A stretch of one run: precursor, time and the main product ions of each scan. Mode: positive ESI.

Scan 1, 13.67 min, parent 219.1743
peakList <- data.frame(MZ = c(219.1751, 136.9408, 205.1595, 203.1436, 85.0293, 183.1029, 129.0552, 147.0653),
  ab = c(100, 22, 4, 3, 1, 1, 1, 1))

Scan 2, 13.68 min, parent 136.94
peakList <- data.frame(MZ = c(117.9918, 94.9781, 63.0943),
  ab = c(100, 85, 76))

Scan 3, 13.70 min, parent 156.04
peakList <- data.frame(MZ = c(156.0428, 149.9727, 110.0720, 74.0975, 130.0638, 131.9619, 95.0612, 150.9761, 109.1019, 69.9621, 97.0516, 112.0532, 85.0774, 132.9647, 95.0868, 58.0873),
  ab = c(100, 20, 14, 12, 10, 9, 4, 1, 1, 1, 1, 1, 1, 1, 1, 1))

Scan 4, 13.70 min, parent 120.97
peakList <- data.frame(MZ = c(74.0612, 95.0376, 91.8704, 71.8926, 102.0923, 68.8804, 57.9918),
  ab = c(100, 24, 23, 22, 22, 21, 18))

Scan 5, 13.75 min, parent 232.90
peakList <- data.frame(MZ = c(232.9025, 72.0819, 217.1084, 217.7788, 127.0391, 186.1002),
  ab = c(100, 16, 3, 1, 1, 1))

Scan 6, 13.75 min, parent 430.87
peakList <- data.frame(MZ = c(136.9408, 234.9183, 332.8961, 235.9218),
  ab = c(100, 87, 22, 2))

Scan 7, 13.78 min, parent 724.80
peakList <- data.frame(MZ = c(234.9180, 332.8955, 136.9407, 528.8500, 430.8726, 626.8266, 330.8799, 529.8524, 235.9213, 232.9020),
  ab = c(100, 77, 62, 49, 15, 12, 3, 3, 2, 2))

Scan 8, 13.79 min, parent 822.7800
peakList <- data.frame(MZ = c(234.9179, 332.8953, 136.9406, 528.8500, 626.8268, 430.8725, 529.8544, 333.8988, 330.8792),
  ab = c(100, 79, 49, 49, 22, 15, 3, 2, 2))

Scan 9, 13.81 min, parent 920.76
peakList <- data.frame(MZ = c(234.9179, 332.8952, 626.8272, 136.9406, 528.8501, 430.8728, 627.8289, 724.8041, 333.8997, 235.9214, 529.8549, 330.8792),
  ab = c(100, 90, 53, 42, 39, 19, 3, 3, 3, 2, 2, 2))

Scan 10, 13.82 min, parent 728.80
peakList <- data.frame(MZ = c(236.9161, 234.9180, 334.8936, 136.9407, 138.9387, 532.8474, 530.8492, 332.8953, 336.8923, 238.9145, 630.8247, 432.8711, 531.8531, 235.9214, 333.8987, 335.8978, 434.8713, 237.9193, 628.8270, 137.9438, 528.8510, 140.9363, 529.8522, 629.8304, 430.8722, 433.8731, 176.8760, 431.8758),
  ab = c(100, 85, 82, 75, 46, 40, 38, 37, 22, 15, 15, 14, 13, 12, 9, 8, 8, 7, 5, 5, 4, 3, 3, 3, 3, 3, 2, 2))

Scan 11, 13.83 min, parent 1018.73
peakList <- data.frame(MZ = c(234.9178, 332.8950, 626.8271, 136.9406, 528.8498, 430.8726, 724.8036, 822.7810, 627.8315, 333.8991, 235.9212, 529.8533),
  ab = c(100, 95, 57, 44, 43, 20, 8, 6, 3, 3, 3, 2))

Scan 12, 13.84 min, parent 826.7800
peakList <- data.frame(MZ = c(234.9180, 236.9160, 334.8935, 136.9407, 332.8951, 530.8489, 532.8470, 138.9387, 630.8243, 336.8918, 628.8247, 432.8705, 238.9141, 531.8537, 528.8500, 235.9215, 335.8981, 333.8981, 629.8282, 529.8541, 434.8699, 430.8727, 237.9195, 137.9441, 627.8243, 140.9367, 433.8752),
  ab = c(100, 90, 85, 72, 54, 46, 35, 34, 22, 21, 15, 15, 12, 12, 11, 10, 9, 9, 7, 6, 6, 5, 5, 2, 2, 2, 2))

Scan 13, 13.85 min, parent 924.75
peakList <- data.frame(MZ = c(234.9179, 334.8934, 236.9160, 332.8952, 136.9406, 628.8255, 630.8241, 530.8487, 138.9388, 336.8921, 532.8475, 432.8706, 629.8278, 528.8489, 238.9140, 430.8725, 235.9212, 333.8991, 626.8281, 335.8976, 531.8544, 434.8699, 529.8524, 627.8328, 237.9195, 728.7960, 631.8224, 431.8744, 726.7971, 137.9444),
  ab = c(100, 87, 78, 69, 61, 45, 37, 36, 25, 20, 19, 18, 12, 10, 10, 10, 10, 10, 8, 7, 7, 5, 5, 5, 4, 3, 3, 3, 3, 2))

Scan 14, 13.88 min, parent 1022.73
peakList <- data.frame(MZ = c(234.9181, 332.8954, 334.8936, 236.9162, 136.9407, 628.8253, 530.8484, 630.8251, 138.9387, 528.8497, 532.8479, 432.8714, 336.8923, 626.8274, 629.8286, 430.8733, 333.8982, 238.9143, 235.9208, 728.8007, 531.8508, 529.8525, 726.8049, 434.8707, 335.8999, 826.7825, 627.8293, 824.7872, 237.9195, 631.8195, 137.9441, 924.7454),
  ab = c(100, 75, 74, 67, 55, 45, 38, 32, 23, 21, 19, 19, 18, 15, 13, 12, 11, 8, 8, 7, 6, 6, 6, 6, 5, 5, 4, 4, 3, 2, 2, 2))

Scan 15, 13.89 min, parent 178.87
peakList <- data.frame(MZ = c(88.0224, 59.0505, 60.9399, 68.0019),
  ab = c(100, 9, 9, 8))

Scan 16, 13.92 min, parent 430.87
peakList <- data.frame(MZ = c(136.9407, 234.9181, 332.8954, 235.9215),
  ab = c(100, 85, 20, 2))

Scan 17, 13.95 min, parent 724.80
peakList <- data.frame(MZ = c(234.9180, 332.8953, 136.9407, 528.8503, 430.8728, 626.8273, 529.8536),
  ab = c(100, 71, 61, 45, 14, 10, 2))

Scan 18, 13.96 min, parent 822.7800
peakList <- data.frame(MZ = c(234.9180, 332.8952, 136.9407, 528.8503, 626.8276, 430.8729, 529.8537, 333.8991, 235.9208),
  ab = c(100, 76, 51, 48, 20, 14, 3, 2, 2))

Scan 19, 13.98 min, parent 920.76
peakList <- data.frame(MZ = c(234.9180, 332.8952, 626.8275, 136.9407, 528.8503, 430.8728, 724.8041, 627.8309, 333.8986, 529.8535),
  ab = c(100, 87, 51, 45, 37, 17, 3, 3, 3, 2))

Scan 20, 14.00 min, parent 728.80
peakList <- data.frame(MZ = c(236.9161, 234.9180, 334.8935, 136.9407, 138.9387, 532.8474, 332.8952, 530.8489, 336.8919, 238.9142, 432.8712, 531.8519, 630.8245, 235.9214, 335.8973, 333.8987, 434.8704, 237.9196, 430.8721, 628.8250, 528.8498, 137.9442, 529.8540, 140.9364, 433.8764, 629.8294, 431.8760),
  ab = c(100, 86, 79, 77, 50, 41, 41, 36, 26, 18, 14, 13, 13, 11, 11, 8, 8, 7, 4, 4, 4, 4, 4, 4, 3, 3, 2))

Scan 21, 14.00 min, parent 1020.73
peakList <- data.frame(MZ = c(234.9179, 332.8951, 136.9406, 628.8256, 334.8933, 528.8502, 236.9160, 626.8273, 530.8484, 430.8725, 432.8714, 138.9387, 333.8987, 726.8044, 824.7809, 627.8315, 529.8537, 235.9212, 629.8271, 724.8047, 822.7861),
  ab = c(100, 89, 47, 41, 41, 32, 31, 30, 28, 17, 11, 8, 7, 7, 7, 6, 5, 5, 4, 3, 2))

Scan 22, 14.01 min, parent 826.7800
peakList <- data.frame(MZ = c(234.9180, 236.9162, 334.8937, 136.9407, 332.8954, 530.8491, 138.9387, 532.8473, 336.8923, 630.8248, 432.8711, 238.9143, 628.8268, 235.9214, 531.8528, 528.8515, 333.8990, 335.8977, 434.8700, 629.8309, 237.9198, 430.8719, 529.8551, 137.9441, 433.8730, 140.9370),
  ab = c(100, 98, 81, 70, 53, 49, 36, 34, 23, 23, 15, 15, 14, 12, 11, 11, 10, 8, 7, 6, 6, 6, 6, 3, 2, 2))

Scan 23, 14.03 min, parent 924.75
peakList <- data.frame(MZ = c(234.9180, 236.9161, 334.8936, 332.8953, 136.9407, 628.8260, 530.8490, 630.8245, 138.9387, 532.8470, 336.8922, 432.8709, 528.8510, 629.8289, 238.9141, 333.8994, 430.8727, 626.8259, 235.9218, 434.8700, 335.8974, 627.8285, 531.8521, 529.8578, 237.9197, 728.7912, 137.9441, 631.8148, 431.8729),
  ab = c(100, 79, 78, 63, 56, 42, 37, 37, 24, 20, 19, 17, 13, 11, 9, 9, 8, 8, 8, 8, 7, 5, 5, 4, 4, 3, 3, 2, 2))

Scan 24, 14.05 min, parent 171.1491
peakList <- data.frame(MZ = c(171.1499, 89.0719, 72.0454, 83.0866),
  ab = c(100, 49, 24, 4))

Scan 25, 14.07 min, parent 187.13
peakList <- data.frame(MZ = c(187.1271, 88.0225, 83.0866, 142.0699, 105.0488),
  ab = c(100, 87, 11, 5, 3))

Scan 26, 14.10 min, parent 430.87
peakList <- data.frame(MZ = c(136.9407, 234.9181, 332.8954, 235.9220),
  ab = c(100, 88, 21, 2))

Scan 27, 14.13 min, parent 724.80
peakList <- data.frame(MZ = c(234.9180, 332.8953, 136.9407, 528.8504, 430.8728, 626.8275, 529.8535, 333.8987, 235.9212),
  ab = c(100, 74, 60, 46, 14, 11, 3, 3, 2))

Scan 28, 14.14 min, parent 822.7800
peakList <- data.frame(MZ = c(234.9180, 332.8953, 528.8504, 136.9407, 626.8275, 430.8728, 333.8986, 529.8542, 235.9213),
  ab = c(100, 82, 54, 50, 23, 15, 3, 2, 2))

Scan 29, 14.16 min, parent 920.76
peakList <- data.frame(MZ = c(234.9180, 332.8952, 626.8276, 136.9407, 528.8501, 430.8728, 724.8060, 627.8293, 333.8988, 529.8528, 235.9216),
  ab = c(100, 89, 50, 42, 38, 18, 3, 3, 3, 2, 2))

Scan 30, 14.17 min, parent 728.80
peakList <- data.frame(MZ = c(236.9162, 234.9181, 334.8938, 136.9408, 532.8476, 138.9387, 530.8492, 332.8954, 336.8921, 238.9144, 432.8715, 630.8244, 531.8539, 235.9218, 335.8987, 333.8992, 434.8701, 237.9198, 528.8488, 529.8531, 628.8272, 430.8712, 137.9443, 140.9370, 629.8237, 433.8729, 431.8751, 176.8760, 533.8439),
  ab = c(100, 90, 85, 78, 47, 43, 41, 40, 28, 17, 15, 15, 13, 12, 10, 10, 9, 7, 5, 5, 4, 4, 4, 3, 3, 3, 3, 3, 2))

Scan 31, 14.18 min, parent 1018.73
peakList <- data.frame(MZ = c(234.9180, 332.8952, 626.8273, 528.8500, 136.9407, 430.8728, 724.8050, 822.7823, 333.8989, 627.8285, 529.8558, 235.9215),
  ab = c(100, 90, 57, 42, 39, 20, 8, 6, 3, 3, 2, 2))

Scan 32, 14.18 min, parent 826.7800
peakList <- data.frame(MZ = c(234.9181, 236.9163, 334.8938, 136.9408, 332.8955, 530.8491, 532.8479, 138.9386, 336.8923, 630.8242, 628.8270, 432.8725, 238.9142, 235.9215, 528.8484, 531.8517, 333.8984, 335.8975, 430.8718, 434.8716, 629.8282, 237.9196, 529.8541, 137.9441, 140.9371, 431.8742),
  ab = c(100, 98, 89, 68, 60, 51, 43, 36, 27, 25, 19, 16, 13, 12, 12, 11, 9, 8, 8, 7, 7, 6, 6, 3, 3, 3))

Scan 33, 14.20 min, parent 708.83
peakList <- data.frame(MZ = c(234.9182, 136.9408, 512.8768, 316.9217, 332.8955, 218.9442, 414.9001, 610.8560, 528.8497, 430.8708, 513.8782),
  ab = c(100, 94, 59, 59, 55, 33, 28, 16, 6, 5, 2))

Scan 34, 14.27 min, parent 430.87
peakList <- data.frame(MZ = c(136.9408, 234.9182, 332.8954, 235.9212),
  ab = c(100, 87, 22, 3))

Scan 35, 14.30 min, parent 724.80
peakList <- data.frame(MZ = c(234.9180, 332.8953, 136.9407, 528.8503, 430.8728, 626.8278, 529.8535, 333.8993),
  ab = c(100, 71, 59, 44, 14, 10, 3, 2))

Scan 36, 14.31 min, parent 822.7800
peakList <- data.frame(MZ = c(234.9180, 332.8953, 136.9407, 528.8505, 626.8278, 430.8728, 529.8567, 333.8983),
  ab = c(100, 80, 51, 47, 22, 13, 3, 2))

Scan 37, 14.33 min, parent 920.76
peakList <- data.frame(MZ = c(234.9180, 332.8952, 626.8272, 528.8502, 136.9407, 430.8726, 724.8038, 627.8316, 333.8986),
  ab = c(100, 93, 56, 40, 39, 19, 4, 3, 3))

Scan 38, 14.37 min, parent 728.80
peakList <- data.frame(MZ = c(234.9180, 236.9161, 334.8939, 136.9407, 332.8957, 138.9387, 532.8469, 530.8474, 336.8923, 238.9146, 531.8530, 432.8718, 630.8256, 176.8758, 333.8967, 235.9221, 335.8980, 237.9198, 237.8927, 434.8706, 178.8744, 628.8184, 528.8467, 529.8501, 430.8717, 140.9368, 137.9437, 139.9150),
  ab = c(100, 99, 88, 76, 49, 47, 44, 42, 26, 21, 17, 14, 14, 13, 12, 11, 11, 9, 8, 7, 7, 6, 6, 3, 3, 3, 2, 2))

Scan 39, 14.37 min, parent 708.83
peakList <- data.frame(MZ = c(234.9179, 136.9406, 512.8765, 332.8952, 316.9213, 218.9441, 414.8987, 610.8557, 430.8718, 528.8517, 176.8759, 513.8777),
  ab = c(100, 92, 61, 56, 56, 33, 27, 16, 7, 7, 5, 4))

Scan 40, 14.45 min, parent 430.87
peakList <- data.frame(MZ = c(136.9407, 234.9180, 332.8952, 235.9209),
  ab = c(100, 86, 22, 2))

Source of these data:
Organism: Avena barbata
Mass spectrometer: Q Exactive
Preparation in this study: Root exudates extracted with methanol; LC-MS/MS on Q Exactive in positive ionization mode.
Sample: material: root exudate; time: 12 weeks; extract: methanol; method: positive mode, MS/MS, Q Exactive; setting: hydroponic culture
Dataset: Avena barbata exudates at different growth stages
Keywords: Plant exudates, LCMS, Avena
